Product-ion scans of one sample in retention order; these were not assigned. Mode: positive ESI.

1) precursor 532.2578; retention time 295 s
#;mz;I
1;445.226;237
2;446.228;26
3;463.237;999
4;464.241;163

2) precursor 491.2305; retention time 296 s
#;mz;I
1;65.947;62
2;80.948;68
3;82.945;296
4;139.116;58
5;445.226;333
6;463.237;999
7;485.022;73

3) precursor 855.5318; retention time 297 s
#;mz;I
1;86.097;26
2;110.071;24
3;411.221;52
4;429.232;71
5;447.248;999
6;448.252;125
7;465.252;500
8;466.256;46

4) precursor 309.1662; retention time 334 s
#;mz;I
1;55.933;36
2;59.049;68
3;65.056;38
4;90.977;59
5;121.148;45
6;189.885;46
7;286.922;52
8;291.160;59
9;309.167;999

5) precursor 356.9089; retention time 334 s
#;mz;I
1;90.977;999
2;220.935;593
3;288.921;229

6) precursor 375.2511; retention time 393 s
#;mz;I
1;62.912;27
2;83.035;30
3;84.082;33
4;90.977;185
5;163.075;51
6;289.746;30
7;333.145;40
8;335.190;162
9;353.197;37
10;375.251;999

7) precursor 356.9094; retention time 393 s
#;mz;I
1;90.977;999
2;220.935;619
3;288.921;252

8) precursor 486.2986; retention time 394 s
#;mz;I
1;62.982;26
2;81.070;28
3;90.977;127
4;104.992;999
5;116.992;107
6;135.003;28
7;145.997;22
8;176.993;43
9;220.934;89
10;325.212;35
11;339.228;87
12;350.893;95
13;367.222;144
14;443.253;186

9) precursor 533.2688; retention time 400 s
#;mz;I
1;62.982;24
2;104.107;120
3;104.992;999
4;116.992;106
5;135.003;104
6;146.982;27
7;325.211;44
8;339.227;59
9;367.222;193
10;465.283;190
11;466.287;32
12;473.264;40

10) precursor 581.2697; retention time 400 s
#;mz;I
1;90.977;57
2;104.107;191
3;104.992;999
4;116.993;41
5;135.003;45
6;140.068;555
7;184.073;49
8;284.126;44
9;355.255;56
10;373.212;76
11;387.229;99
12;415.223;374
13;456.479;52
14;513.279;299

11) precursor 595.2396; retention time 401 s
#;mz;I
1;86.097;63
2;104.107;35
3;166.963;999
4;170.958;42
5;184.073;406
6;184.974;279
7;314.352;39
8;364.082;36
9;387.181;301
10;401.196;45
11;405.234;36
12;413.198;54
13;429.192;629
14;430.196;71

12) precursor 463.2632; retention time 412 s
#;mz;I
1;104.992;999
2;116.992;133
3;135.002;57
4;184.073;109
5;343.222;71

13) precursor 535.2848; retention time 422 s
#;mz;I
1;64.978;92
2;90.977;35
3;104.107;999
4;104.992;837
5;116.992;68
6;258.109;236
7;262.923;242
8;303.197;38
9;327.229;46
10;341.242;50
11;369.237;156
12;404.370;50
13;467.298;59

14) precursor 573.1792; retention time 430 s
#;mz;I
1;104.107;182
2;379.293;24
3;380.957;21
4;395.012;24
5;437.204;999
6;438.206;107
7;513.296;43
8;514.622;25

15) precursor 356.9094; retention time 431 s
#;mz;I
1;90.977;999
2;158.964;43
3;220.913;22
4;220.935;607
5;288.921;257
6;338.343;20

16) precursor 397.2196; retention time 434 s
#;mz;I
1;59.914;36
2;76.915;33
3;90.055;160
4;90.977;77
5;108.849;43
6;125.842;34
7;132.077;644
8;135.004;39
9;153.904;41
10;202.842;35
11;206.977;39
12;220.935;47
13;313.128;83
14;397.220;999

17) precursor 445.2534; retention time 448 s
#;mz;I
1;90.977;303
2;377.266;999
3;378.271;120

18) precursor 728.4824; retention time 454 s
#;mz;I
1;86.096;259
2;112.979;21
3;146.982;137
4;184.073;999
5;185.076;42
6;545.417;44
7;606.164;27
8;669.410;34

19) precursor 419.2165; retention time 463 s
#;mz;I
1;347.196;999
2;348.200;105
3;419.217;856

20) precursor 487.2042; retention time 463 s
#;mz;I
1;60.942;61
2;86.096;100
3;87.100;67
4;90.977;149
5;212.975;67
6;290.304;79
7;318.059;73
8;347.195;751
9;419.216;999
10;420.223;71
11;427.293;495
12;428.299;321

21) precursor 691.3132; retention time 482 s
#;mz;I
1;86.097;114
2;125.000;45
3;181.026;103
4;184.073;864
5;185.077;158
6;186.077;18
7;691.314;999

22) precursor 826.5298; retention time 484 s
#;mz;I
1;86.097;289
2;91.054;26
3;125.000;63
4;146.982;250
5;184.073;999
6;185.077;22
7;643.471;74
8;644.473;22

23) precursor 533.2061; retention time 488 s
#;mz;I
1;325.211;358
2;326.212;29
3;397.232;999
4;398.236;139

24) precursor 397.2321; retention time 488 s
#;mz;I
1;116.992;24
2;184.073;20
3;325.211;687
4;326.214;85
5;397.233;999

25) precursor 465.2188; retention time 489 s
#;mz;I
1;325.211;466
2;326.213;44
3;397.233;999
4;398.235;115

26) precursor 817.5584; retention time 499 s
#;mz;I
1;86.096;224
2;125.000;39
3;146.982;212
4;184.073;999
5;185.077;138
6;186.078;53

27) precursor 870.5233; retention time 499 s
#;mz;I
1;67.055;21
2;86.096;235
3;125.000;50
4;146.982;233
5;184.073;999
6;619.470;23

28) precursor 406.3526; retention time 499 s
#;mz;I
1;53.897;26
2;57.070;35
3;71.086;34
4;73.908;27
5;107.018;32
6;125.000;28
7;135.003;122
8;184.074;428
9;264.269;69
10;283.263;999
11;284.266;133
12;360.324;217
13;391.121;30

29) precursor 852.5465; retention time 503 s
#;mz;I
1;67.055;21
2;71.086;24
3;81.070;43
4;86.097;333
5;95.085;23
6;125.000;57
7;146.982;437
8;184.073;999
9;669.483;45

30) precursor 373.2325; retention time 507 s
#;mz;I
1;90.976;24
2;116.992;43
3;184.889;12
4;301.211;609
5;302.214;61
6;373.232;999

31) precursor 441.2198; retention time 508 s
#;mz;I
1;90.977;38
2;301.211;227
3;373.232;999
4;374.236;90

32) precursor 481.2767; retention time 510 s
#;mz;I
1;75.905;58
2;100.869;59
3;122.968;73
4;129.988;75
5;224.008;66
6;359.858;77
7;393.223;285
8;427.952;70
9;481.277;999

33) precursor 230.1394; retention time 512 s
#;mz;I
1;121.973;76
2;148.087;211
3;165.963;143
4;184.889;379
5;230.140;999

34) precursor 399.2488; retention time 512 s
#;mz;I
1;54.918;17
2;57.070;40
3;115.890;21
4;178.871;25
5;184.073;160
6;265.271;34
7;327.226;549
8;328.230;42
9;399.249;999

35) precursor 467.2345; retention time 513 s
#;mz;I
1;131.831;38
2;135.870;41
3;153.970;32
4;164.808;33
5;170.953;31
6;327.227;442
7;328.232;43
8;399.248;999
9;400.250;67

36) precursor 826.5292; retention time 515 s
#;mz;I
1;81.070;26
2;86.096;414
3;87.100;23
4;91.054;24
5;93.070;26
6;95.085;25
7;107.086;25
8;121.101;24
9;125.000;44
10;146.982;397
11;162.956;76
12;184.073;999
13;643.468;73
14;644.474;22

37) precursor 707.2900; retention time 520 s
#;mz;I
1;86.097;146
2;124.999;26
3;184.073;999
4;185.077;461
5;186.078;389
6;187.080;41
7;197.003;48
8;331.164;26
9;370.697;24
10;707.287;105

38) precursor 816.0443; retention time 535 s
#;mz;I
1;60.081;22
2;86.096;192
3;125.000;44
4;146.982;131
5;184.073;999
6;185.077;114
7;186.078;40
